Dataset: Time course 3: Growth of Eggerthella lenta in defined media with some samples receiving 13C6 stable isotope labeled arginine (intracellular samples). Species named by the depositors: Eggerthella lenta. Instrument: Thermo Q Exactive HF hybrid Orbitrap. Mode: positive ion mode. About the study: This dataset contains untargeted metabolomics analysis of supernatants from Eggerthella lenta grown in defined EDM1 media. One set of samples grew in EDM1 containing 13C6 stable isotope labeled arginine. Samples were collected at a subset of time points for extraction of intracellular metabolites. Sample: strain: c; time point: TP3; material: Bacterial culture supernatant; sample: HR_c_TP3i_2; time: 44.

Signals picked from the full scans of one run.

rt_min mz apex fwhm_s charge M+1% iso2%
1.18 277.8603 9.7e4 8 - - -
1.18 404.8164 9.4e4 7 - - -
1.19 109.0842 1.5e5 2 - - -
1.19 536.7276 1.5e5 6 - - -
1.19 235.0261 1.3e5 5 - - -
1.19 283.8984 8.4e4 4 - - -
1.20 391.7962 1.2e5 7 - - -
1.20 169.9774 1.1e5 12 - - -
1.20 183.0316 1.0e5 13 - - -
1.20 400.8221 9.4e4 35 - - -
1.20 302.9161 9.2e4 5 - - -
1.20 218.1536 7.3e4 4 - - -
1.21 299.9129 6.0e5 7 - - -
1.21 128.9509 5.6e5 17 - - -
1.21 158.9489 3.8e5 9 - - -
1.21 182.9770 3.7e5 19 - - -
1.21 275.2331 3.6e5 5 - - -
1.21 185.9887 3.4e5 26 - - -
1.21 405.8245 3.1e5 7 - - -
1.21 201.9915 2.7e5 9 - - -
1.21 378.8133 2.7e5 5 - - -
1.21 332.9114 2.6e5 15 - - -
1.21 432.8230 2.3e5 9 - - -
1.21 130.9666 2.2e5 9 - - -
1.21 137.9877 2.0e5 17 - - -
1.21 196.1791 1.7e5 11 - - -
1.21 336.8031 1.4e5 7 - - -
1.21 362.8026 1.4e5 5 - - -
1.21 136.0620 1.3e5 12 - - -
1.21 258.8861 1.3e5 5 - - -
1.21 537.7269 1.3e5 6 - - -
1.21 393.7949 1.2e5 4 - - -
1.21 539.7253 1.2e5 6 - - -
1.21 116.9518 1.2e5 14 - - -
1.21 196.1888 1.2e5 10 - - -
1.21 197.9801 1.2e5 5 - - -
1.21 276.8969 1.2e5 5 - - -
1.21 201.9762 1.2e5 7 - - -
1.21 304.9027 1.1e5 8 - - -
1.21 141.9711 1.1e5 5 - - -
